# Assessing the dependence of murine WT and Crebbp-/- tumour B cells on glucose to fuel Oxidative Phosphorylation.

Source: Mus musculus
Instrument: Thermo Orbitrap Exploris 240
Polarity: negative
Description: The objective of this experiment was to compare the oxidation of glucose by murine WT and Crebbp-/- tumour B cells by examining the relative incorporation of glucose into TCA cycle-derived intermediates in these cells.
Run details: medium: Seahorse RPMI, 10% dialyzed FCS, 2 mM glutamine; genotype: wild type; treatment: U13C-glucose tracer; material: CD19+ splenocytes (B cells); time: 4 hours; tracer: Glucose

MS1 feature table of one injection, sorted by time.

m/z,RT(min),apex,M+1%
192.103,5.05,3.4e4,-
189.132,5.06,3.9e4,-
344.978,5.06,3.3e4,-
396.865,5.08,4.0e4,-
485.134,5.09,4.0e4,-
470.009,5.11,1.9e5,-
165.058,5.11,1.0e5,-
226.007,5.13,3.0e4,-
278.928,5.14,3.3e4,-
137.036,5.14,3.2e4,-
499.148,5.17,4.3e4,-
472.005,5.17,3.2e4,-
165.058,5.19,9.9e4,-
140.035,5.20,3.5e4,-
269.016,5.20,3.0e4,-
166.050,5.22,6.4e4,-
491.991,5.25,8.3e4,-
106.041,5.27,1.5e5,-
222.098,5.27,4.9e4,-
209.091,5.30,5.0e4,-
139.007,5.31,3.4e5,-
632.256,5.31,1.2e5,-
196.098,5.33,3.4e4,-
505.151,5.34,5.1e4,-
154.051,5.36,3.1e4,-
358.880,5.39,5.9e4,-
390.950,5.39,3.3e4,-
196.062,5.42,3.0e4,-
207.050,5.44,3.5e4,-
208.043,5.44,3.2e4,-
411.090,5.49,1.2e5,-
79.957,5.49,8.1e4,-
106.041,5.50,1.0e5,-
173.057,5.50,5.5e4,-
166.051,5.50,4.9e4,-
136.991,5.52,9.4e4,-
569.968,5.53,5.1e4,-
284.024,5.55,3.5e4,-
412.074,5.56,4.0e4,-
409.046,5.56,3.9e4,-
243.062,5.58,3.2e4,-
312.972,5.59,7.4e4,-
194.906,5.61,6.2e5,-
272.883,5.61,2.1e5,-
195.906,5.61,9.6e4,-
380.186,5.61,8.0e4,-
296.114,5.61,3.4e4,-
395.090,5.63,5.4e4,-
262.145,5.63,3.6e4,-
633.260,5.63,3.5e4,-
390.981,5.63,3.5e4,-
116.929,5.64,2.5e5,-
183.082,5.64,2.5e5,-
379.138,5.64,7.3e4,-
421.041,5.64,4.1e4,-
184.109,5.64,3.8e4,-
165.058,5.66,9.7e4,-
345.060,5.66,3.8e4,-
350.095,5.66,3.5e4,-
527.133,5.69,4.4e4,-
343.063,5.70,4.3e5,-
344.063,5.70,3.7e4,-
110.976,5.70,3.0e4,-
106.041,5.72,1.8e5,-
250.037,5.72,1.8e5,-
191.035,5.72,4.4e4,-
91.030,5.72,3.8e4,-
356.101,5.72,3.3e4,-
78.919,5.74,3.5e5,-
298.087,5.75,2.7e5,-
288.058,5.75,8.6e4,-
378.146,5.75,8.5e4,-
116.072,5.75,7.0e4,-
358.142,5.75,5.0e4,-
299.086,5.75,3.1e4,-
313.931,5.77,8.6e4,-
338.895,5.77,3.4e4,-
313.165,5.77,3.3e4,-
275.093,5.77,3.0e4,-
183.082,5.78,2.3e5,-
444.199,5.78,1.5e5,-
366.035,5.78,1.3e5,-
123.116,5.78,1.1e5,-
310.902,5.78,1.0e5,-
335.210,5.78,1.0e5,-
292.891,5.78,7.9e4,-
166.050,5.78,6.4e4,-
240.088,5.78,4.1e4,-
137.036,5.78,3.1e4,-
473.283,5.78,3.0e4,-
79.957,5.80,9.5e4,-
165.058,5.80,9.1e4,-
281.151,5.80,3.4e4,-
224.763,5.81,4.1e4,-
140.919,5.83,1.7e5,-
270.098,5.83,3.4e4,-
142.917,5.84,1.8e5,-
461.129,5.84,8.6e4,-
267.962,5.84,3.2e4,-
654.238,5.84,3.1e4,-
